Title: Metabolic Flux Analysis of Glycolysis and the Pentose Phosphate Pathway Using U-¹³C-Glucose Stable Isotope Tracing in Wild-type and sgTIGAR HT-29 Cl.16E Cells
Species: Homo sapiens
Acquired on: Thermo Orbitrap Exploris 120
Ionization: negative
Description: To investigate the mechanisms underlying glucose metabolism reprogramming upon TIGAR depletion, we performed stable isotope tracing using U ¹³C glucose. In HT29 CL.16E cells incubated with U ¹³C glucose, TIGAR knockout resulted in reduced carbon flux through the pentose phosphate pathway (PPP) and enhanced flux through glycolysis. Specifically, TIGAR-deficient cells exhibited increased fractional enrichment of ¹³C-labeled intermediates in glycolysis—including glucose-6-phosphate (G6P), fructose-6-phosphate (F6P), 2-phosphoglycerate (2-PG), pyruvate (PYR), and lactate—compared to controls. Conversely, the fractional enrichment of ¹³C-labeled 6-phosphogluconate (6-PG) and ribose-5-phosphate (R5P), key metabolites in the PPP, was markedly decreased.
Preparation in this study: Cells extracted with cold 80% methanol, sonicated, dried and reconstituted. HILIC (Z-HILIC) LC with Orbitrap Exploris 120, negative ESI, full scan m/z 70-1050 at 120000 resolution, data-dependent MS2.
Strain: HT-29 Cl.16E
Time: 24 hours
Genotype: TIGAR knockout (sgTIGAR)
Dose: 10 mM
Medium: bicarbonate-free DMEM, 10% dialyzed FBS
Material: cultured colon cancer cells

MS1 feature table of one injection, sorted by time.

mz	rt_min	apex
165.0782	0.89	3.6e5
119.9470	0.89	3.0e5
112.0517	0.90	3.8e5
134.8947	0.90	2.8e5
80.9652	0.91	6.8e5
95.0251	0.91	3.5e5
168.0666	0.91	2.6e5
77.0145	0.91	2.0e5
143.9915	0.93	2.7e5
119.9470	0.94	3.4e5
101.0608	0.94	2.9e5
112.0516	0.95	3.7e5
138.0561	0.95	4.3e5
122.0612	0.97	4.7e5
143.9914	0.97	3.1e5
141.0170	0.97	2.0e6
138.0561	0.97	6.0e5
112.0517	0.98	3.5e5
116.9286	0.99	7.4e5
143.9915	0.99	3.2e5
138.0561	1.00	4.8e5
119.9470	1.00	3.5e5
112.0517	1.01	4.0e5
134.8947	1.01	2.7e5
101.0608	1.02	4.0e5
168.9894	1.06	1.3e6
73.0295	1.06	3.1e5
139.0765	1.06	2.9e5
85.0043	1.06	2.7e5
376.0343	1.07	2.4e5
184.0696	1.08	7.4e5
116.9286	1.08	6.7e5
391.0047	1.08	2.0e5
134.8947	1.09	3.3e5
168.9894	1.09	1.4e6
268.0439	1.09	5.4e5
85.0043	1.09	3.1e5
438.0265	1.09	7.0e5
112.0517	1.09	4.0e5
287.0513	1.09	2.2e5
139.0765	1.10	6.7e5
375.0308	1.11	1.2e6
143.9915	1.11	3.3e5
460.0085	1.11	2.4e5
457.0340	1.12	3.4e5
139.0765	1.13	5.1e5
150.0561	1.13	2.6e5
212.0751	1.14	2.0e5
168.9894	1.14	1.3e6
73.0295	1.14	2.9e5
119.9470	1.15	3.4e5
168.9894	1.15	1.2e6
115.0401	1.16	4.1e5
143.9914	1.16	3.0e5
112.0517	1.17	3.9e5
246.0078	1.17	3.4e5
168.9894	1.19	1.2e6
143.9915	1.19	3.1e5
134.8947	1.20	2.5e5
112.0516	1.21	3.6e5
134.0473	1.21	4.2e5
112.0517	1.23	3.6e5
101.0608	1.24	3.7e5
82.9541	1.24	3.3e5
119.9470	1.24	3.7e5
143.9915	1.26	3.4e5
143.9915	1.28	3.4e5
141.0170	1.29	1.9e6
119.9470	1.30	3.6e5
112.0517	1.30	3.4e5
101.0608	1.30	3.0e5
248.0235	1.30	2.9e5
116.9286	1.32	5.7e5
201.0255	1.32	3.6e5
119.9470	1.33	3.6e5
112.0517	1.34	3.6e5
168.9894	1.34	1.2e6
126.9051	1.35	2.0e6
211.8826	1.35	3.0e5
239.1029	1.36	2.2e5
597.3046	1.38	2.9e5
522.2838	1.38	2.8e5
116.9286	1.39	5.8e5
205.1185	1.40	4.3e5
243.0622	1.41	5.5e5
119.9470	1.41	3.4e5
143.9915	1.42	3.7e5
87.0451	1.42	3.1e5
201.0255	1.43	4.2e5
121.0295	1.45	8.1e5
168.9894	1.46	1.2e6
143.9915	1.46	3.6e5
192.0666	1.46	2.4e5
141.0169	1.47	2.0e6
121.0295	1.47	9.4e5
112.0517	1.47	7.0e5
83.0251	1.50	3.1e5
305.0231	1.51	2.6e5
143.9915	1.53	4.0e5
234.9915	1.54	3.0e5
195.0874	1.55	8.1e5
135.0663	1.55	2.1e5
209.0455	1.56	2.1e5
101.0608	1.58	7.5e5
161.9135	1.58	2.6e5
171.8853	1.58	4.8e5
217.8782	1.58	3.0e5
168.9893	1.59	1.3e6
73.0295	1.59	3.0e5
486.8763	1.60	1.5e6
225.9266	1.60	1.3e6
741.8090	1.60	6.6e5
417.8726	1.60	6.2e5
647.0613	1.60	5.0e5
603.8016	1.60	3.3e5
136.8917	1.60	2.2e5
401.8986	1.60	1.9e6
231.9435	1.60	1.9e6
247.8923	1.60	1.4e6
672.8054	1.60	9.0e5
134.8947	1.60	5.9e5
927.7379	1.60	3.9e5
152.9114	1.60	1.6e6
161.9136	1.60	1.5e6
502.8502	1.60	8.8e5
197.9064	1.60	5.9e5
203.0866	1.60	5.7e5
106.9185	1.60	5.6e5
241.8990	1.60	5.3e5
732.0390	1.60	5.1e5
240.9021	1.60	4.8e5
115.9207	1.60	4.5e5
112.0517	1.60	4.4e5
195.9060	1.60	4.1e5
832.9906	1.60	4.1e5
688.7791	1.60	3.7e5
901.9939	1.60	3.6e5
663.0354	1.60	3.1e5
199.9017	1.60	3.1e5
917.9680	1.60	2.8e5
247.8985	1.60	2.6e5
986.9713	1.60	2.2e5
162.9138	1.60	2.0e5
943.7116	1.60	2.0e5
571.8539	1.61	1.5e6
141.0170	1.61	1.4e6
202.0788	1.61	1.1e6
316.9211	1.61	8.3e5
826.7866	1.61	4.5e5
213.9165	1.61	2.8e5
136.8917	1.61	2.5e5
518.8241	1.61	2.3e5
168.9894	1.61	1.2e6
587.8278	1.61	9.4e5
656.8314	1.61	9.1e5
757.7829	1.61	6.9e5
842.7604	1.61	4.8e5
911.7640	1.61	2.2e5
562.0838	1.61	2.0e5
817.0166	1.62	4.3e5
748.0128	1.62	3.0e5
773.7567	1.62	3.0e5
858.7344	1.62	2.3e5
141.0170	1.62	1.4e6
339.9946	1.62	2.8e5
336.9845	1.62	2.1e5
338.9912	1.62	2.1e5
208.1190	1.63	3.0e5
334.9780	1.63	5.6e5
171.8853	1.64	4.1e5
217.8782	1.64	2.6e5
85.0295	1.64	2.5e5
129.0194	1.64	2.3e5
143.9915	1.66	2.6e5
141.0170	1.66	2.0e6
157.0804	1.67	2.7e5
108.0067	1.67	2.0e5
116.9286	1.68	4.4e5
239.0835	1.68	2.1e5
153.0670	1.68	5.8e5
235.0700	1.68	4.8e5
243.0613	1.68	3.0e5
240.0868	1.68	2.5e5
155.0737	1.68	2.4e5
110.9812	1.69	2.5e5
242.0580	1.69	2.3e5
240.0513	1.69	2.1e5
238.0445	1.69	5.7e5
112.0517	1.69	3.7e5
158.0837	1.69	2.6e5
108.0067	1.69	2.1e5
119.9470	1.71	2.8e5
101.0608	1.71	2.7e5
101.0608	1.73	2.4e5
192.0611	1.75	2.2e5
143.9915	1.76	4.2e5
119.9470	1.76	2.9e5
101.0608	1.77	2.6e5
151.0261	1.78	2.7e5
191.1029	1.78	2.1e5
151.0262	1.82	1.1e6
168.9893	1.82	9.3e5
101.0608	1.82	2.4e5
143.9915	1.83	4.7e5
168.9894	1.85	9.4e5
168.9894	1.87	9.0e5
163.0183	1.87	4.6e5
136.0074	1.88	3.4e5
143.9915	1.88	4.5e5
112.0517	1.91	4.0e5
186.1136	1.92	4.1e5
85.0043	1.95	3.5e5
168.9894	1.97	7.7e5
143.9915	1.99	4.9e5
112.0517	2.00	3.8e5
267.0735	2.00	2.3e5
387.0262	2.06	2.9e5
143.9915	2.07	5.4e5
112.0517	2.08	3.4e5
143.9915	2.09	5.7e5
119.9470	2.09	2.5e5
143.9915	2.11	5.4e5
234.9758	2.11	4.4e5
305.0231	2.11	4.0e5
223.0201	2.12	2.7e5
203.0231	2.12	2.5e5
85.0043	2.13	3.4e5
143.9915	2.13	5.5e5
202.0263	2.15	2.1e5
130.0510	2.16	4.6e5
101.0608	2.16	2.2e5
492.0842	2.16	2.2e5
72.0091	2.17	5.3e5
597.1419	2.17	3.3e5
130.0510	2.18	8.2e5
157.0619	2.18	4.1e5
128.0354	2.18	2.3e5
144.0666	2.18	2.4e5
168.9894	2.19	8.2e5
247.0781	2.19	5.8e5
515.1388	2.19	6.9e5
253.1446	2.19	2.8e5
86.0247	2.19	2.2e5
148.0487	2.20	1.2e6
306.0834	2.20	4.0e5
322.0609	2.20	3.2e5
221.1135	2.20	3.0e5
446.0886	2.20	2.1e5
143.0462	2.20	3.6e5
103.0401	2.20	3.1e5
598.2022	2.20	2.7e5
550.1493	2.20	2.7e5
341.0314	2.20	2.3e5
145.0529	2.20	2.2e5
433.1357	2.20	1.4e6
148.0485	2.20	1.2e6
222.0303	2.20	7.5e5
702.1997	2.20	4.4e5
725.2546	2.20	3.9e5
239.0980	2.20	3.8e5
445.0915	2.20	3.1e5
275.0748	2.20	3.0e5
427.1187	2.20	2.5e5
340.0335	2.20	2.4e5
516.1422	2.20	2.1e5
72.0091	2.21	1.6e6
538.1936	2.21	1.4e6
367.1065	2.21	7.3e5
233.0779	2.21	5.8e5
116.9286	2.21	4.5e5
238.0947	2.21	4.3e5
554.1674	2.21	3.0e5
636.1705	2.21	2.9e5
146.0563	2.21	2.6e5
298.1296	2.21	2.1e5
551.1469	2.21	2.0e5
620.1965	2.21	9.0e5
202.0788	2.21	8.1e5
296.0736	2.21	8.0e5
301.0904	2.21	5.7e5
302.0937	2.21	5.7e5
269.0546	2.21	4.3e5
274.0714	2.21	3.2e5
304.1004	2.21	2.4e5
303.0971	2.21	2.3e5
518.1132	2.21	2.2e5
115.0401	2.22	4.5e5
203.0866	2.22	4.3e5
807.2576	2.22	3.8e5
280.0125	2.22	2.6e5
391.1251	2.22	2.5e5
436.1103	2.22	2.4e5
516.1990	2.22	2.2e5
168.9894	2.22	7.5e5
112.0517	2.22	4.3e5
224.0276	2.22	3.6e5
411.1412	2.22	3.3e5
493.1443	2.22	2.4e5
120.0316	2.22	2.4e5
134.8947	2.23	2.0e5
160.9356	2.24	3.2e5
328.0779	2.25	2.8e5
410.0809	2.25	3.2e5
492.0841	2.25	2.2e5
85.0043	2.26	4.8e5
130.0874	2.27	1.4e6
305.0231	2.27	2.0e5
165.0752	2.27	1.0e6
143.9915	2.27	3.1e5
317.1483	2.30	8.8e5
168.9894	2.31	7.6e5
209.1547	2.31	5.6e5
243.0623	2.31	3.5e5
134.0472	2.32	2.0e5
208.0649	2.32	1.4e6
116.9286	2.32	5.8e5
272.0990	2.32	5.8e5
377.1227	2.32	2.6e5
343.1724	2.33	4.2e5
378.1205	2.33	3.5e5
449.1936	2.33	2.2e5
441.1531	2.33	2.0e5
365.1669	2.33	9.6e5
518.2436	2.33	5.9e5
188.0460	2.33	4.9e5
359.1500	2.33	2.9e5
425.1756	2.33	2.7e5
682.2498	2.33	2.1e5
215.0649	2.34	2.0e6
447.1701	2.34	7.6e5
436.2405	2.34	4.5e5
529.1732	2.34	4.4e5
496.2492	2.34	2.2e5
265.1480	2.34	2.1e5
307.0472	2.34	2.1e5
201.0710	2.34	2.0e5
203.0866	2.34	4.8e5
299.1379	2.34	4.7e5
600.2466	2.34	4.2e5
534.2175	2.34	2.3e5
246.0282	2.34	2.4e5
293.1755	2.34	2.3e5
202.0788	2.35	9.1e5
288.0766	2.35	5.1e5
213.0938	2.35	4.4e5
112.0517	2.36	4.0e5
294.0935	2.36	2.7e5
376.0965	2.37	3.5e5
114.0561	2.37	2.6e5
458.0997	2.38	2.5e5
143.9914	2.39	3.8e5
158.9391	2.39	2.0e5
143.9915	2.41	4.1e5
119.9470	2.41	2.5e5
112.0517	2.41	3.9e5
305.0231	2.41	2.9e5
223.0201	2.41	2.0e5
214.0155	2.43	8.2e5
189.9711	2.43	2.0e5
181.0506	2.44	5.3e5
117.9580	2.45	2.0e5
189.9711	2.46	3.8e5
390.9991	2.46	2.0e5
133.0158	2.46	2.5e5
274.0241	2.46	2.1e5
117.9581	2.46	2.1e5
214.0155	2.47	1.2e6
166.0179	2.49	6.5e5
367.0922	2.49	2.3e5
189.9711	2.49	4.8e5
120.0316	2.49	2.1e5
168.0247	2.50	9.5e5
520.1670	2.51	2.1e5
116.9286	2.51	5.4e5
365.1669	2.51	4.7e5
293.1755	2.51	2.7e5
215.0649	2.52	8.4e5
272.0990	2.52	4.4e5
119.9470	2.52	3.1e5
447.1701	2.52	3.1e5
299.1378	2.52	3.1e5
343.1724	2.52	2.6e5
518.2435	2.52	2.2e5
378.1205	2.52	2.0e5
239.0699	2.52	2.0e5
131.0844	2.53	4.4e5
112.0517	2.53	3.9e5
188.0459	2.53	3.6e5
288.0765	2.53	3.4e5
128.0354	2.53	2.6e5
202.0788	2.53	8.8e5
253.1445	2.53	2.9e5
114.0561	2.53	2.2e5
164.0717	2.54	9.8e5
168.9894	2.54	6.7e5
358.0842	2.54	6.2e5
438.1622	2.54	3.7e5
356.1591	2.55	1.2e6
225.0645	2.55	7.5e5
116.0506	2.55	6.4e5
